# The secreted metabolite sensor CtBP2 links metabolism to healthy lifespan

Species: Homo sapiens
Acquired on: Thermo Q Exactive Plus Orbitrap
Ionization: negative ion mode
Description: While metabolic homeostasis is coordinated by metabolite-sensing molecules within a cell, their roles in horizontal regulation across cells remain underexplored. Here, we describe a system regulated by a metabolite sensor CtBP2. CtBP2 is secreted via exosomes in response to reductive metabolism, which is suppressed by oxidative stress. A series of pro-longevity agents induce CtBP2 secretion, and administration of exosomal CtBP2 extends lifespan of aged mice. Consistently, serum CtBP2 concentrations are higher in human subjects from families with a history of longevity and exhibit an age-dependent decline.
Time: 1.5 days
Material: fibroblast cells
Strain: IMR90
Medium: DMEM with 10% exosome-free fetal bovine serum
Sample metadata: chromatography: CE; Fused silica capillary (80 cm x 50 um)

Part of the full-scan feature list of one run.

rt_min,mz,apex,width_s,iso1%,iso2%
2.89,136.962,8.7e3,9,-,-
2.89,472.820,4.9e3,13,-,-
2.91,76.970,1.3e4,5,-,-
2.91,434.864,9.3e3,13,-,-
2.92,108.996,2.8e4,10,-,-
2.93,75.562,1.8e4,13,-,-
2.94,76.970,1.3e4,4,-,-
2.98,330.879,8.1e3,18,-,-
2.98,548.814,6.0e3,9,-,-
2.98,98.974,5.2e3,5,-,-
2.99,176.936,2.4e4,6,-,-
3.00,174.947,3.4e4,7,-,-
3.00,510.858,9.7e3,16,-,-
3.00,608.836,6.7e3,14,-,-
3.01,176.936,2.0e4,3,-,-
3.01,412.882,1.9e4,18,-,-
3.01,532.841,9.4e3,12,-,-
3.01,428.856,5.7e3,17,-,-
3.01,450.838,5.1e3,13,-,-
3.06,217.003,8.3e4,4,6,1
3.06,330.870,9.1e3,4,-,-
3.06,194.938,8.6e3,4,-,-
3.06,214.883,7.8e3,4,-,-
3.06,428.847,7.3e3,5,-,-
3.06,189.008,6.7e3,4,-,-
3.06,152.927,5.8e3,4,-,-
3.06,174.992,1.5e4,5,-,-
3.06,254.959,9.8e3,4,-,-
3.07,141.017,5.8e4,3,-,-
3.08,94.981,3.9e4,18,-,-
3.08,76.970,1.4e4,10,-,-
3.11,334.879,7.7e3,11,-,-
3.11,254.913,7.2e3,15,-,-
3.13,176.936,2.5e4,5,-,-
3.13,194.946,1.6e5,19,-,-
3.13,108.996,3.3e4,9,-,-
3.13,488.877,9.6e3,8,-,-
3.14,292.923,8.0e4,16,-,-
3.14,390.900,2.9e4,12,-,-
3.14,236.902,1.0e4,13,-,-
3.14,512.822,6.0e3,7,-,-
3.15,141.017,5.5e4,5,-,-
3.17,336.993,5.4e3,5,-,-
3.18,159.015,9.2e4,7,12,2
3.18,236.992,5.5e4,8,11,15
3.18,178.960,4.8e4,7,3,17
3.18,343.037,2.1e4,5,30,28
3.18,173.030,1.8e4,7,-,-
3.18,194.981,1.5e4,8,15,15
3.18,214.927,1.2e4,8,-,-
3.18,256.937,1.2e4,10,-,-
3.18,216.916,1.1e4,7,16,-
3.18,136.949,1.1e4,4,-,-
3.18,240.979,1.0e4,5,-,-
3.18,131.020,1.0e4,9,-,-
3.18,157.035,1.0e4,8,-,-
3.18,294.982,8.7e3,6,-,-
3.18,239.982,8.3e3,9,-,-
3.18,150.965,6.8e3,7,-,-
3.18,302.027,5.7e3,3,-,-
3.18,358.927,5.3e3,5,31,39
3.18,312.904,5.0e3,8,-,-
3.18,303.024,4.9e3,4,-,-
3.19,198.905,2.4e4,4,15,14
3.19,320.971,1.9e4,5,28,26
3.19,278.961,7.3e3,5,17,27
3.19,273.032,5.4e3,3,-,-
3.19,296.882,5.4e3,13,-,-
3.19,276.937,2.2e4,9,15,-
3.19,258.926,1.7e4,8,13,-
3.19,179.961,6.5e3,8,20,-
3.19,259.016,5.4e3,5,-,-
3.19,372.883,5.1e3,7,27,-
3.20,238.981,6.9e4,7,4,-
3.20,234.926,1.0e4,7,-,-
3.20,152.971,9.8e3,10,-,-
3.20,194.940,6.2e3,7,21,29
3.20,260.963,6.1e3,8,-,-
3.20,196.970,5.5e3,7,-,-
3.21,202.028,5.7e4,5,2,-
3.21,274.906,8.7e3,7,-,-
3.23,75.561,1.4e4,2,-,-
3.23,532.815,5.6e3,7,30,17
3.23,336.874,5.0e3,7,-,-
3.24,198.905,2.1e4,9,-,-
3.24,434.839,7.0e3,7,23,-
3.26,314.893,2.5e4,13,-,-
3.26,412.869,1.7e4,6,-,-
3.28,195.077,1.1e5,2,-,-
3.28,153.067,6.9e4,2,-,-
3.28,233.033,4.3e4,2,-,-
3.28,331.010,2.9e4,2,-,-
3.28,255.098,2.2e4,2,-,-
3.28,255.002,1.2e4,2,-,-
3.28,450.956,5.9e3,2,-,-
3.29,141.017,6.1e4,10,-,-
3.29,156.991,1.4e4,11,7,7
3.29,428.987,1.3e4,2,-,-
3.30,108.996,2.9e4,6,-,-
3.31,232.902,6.2e3,26,-,-
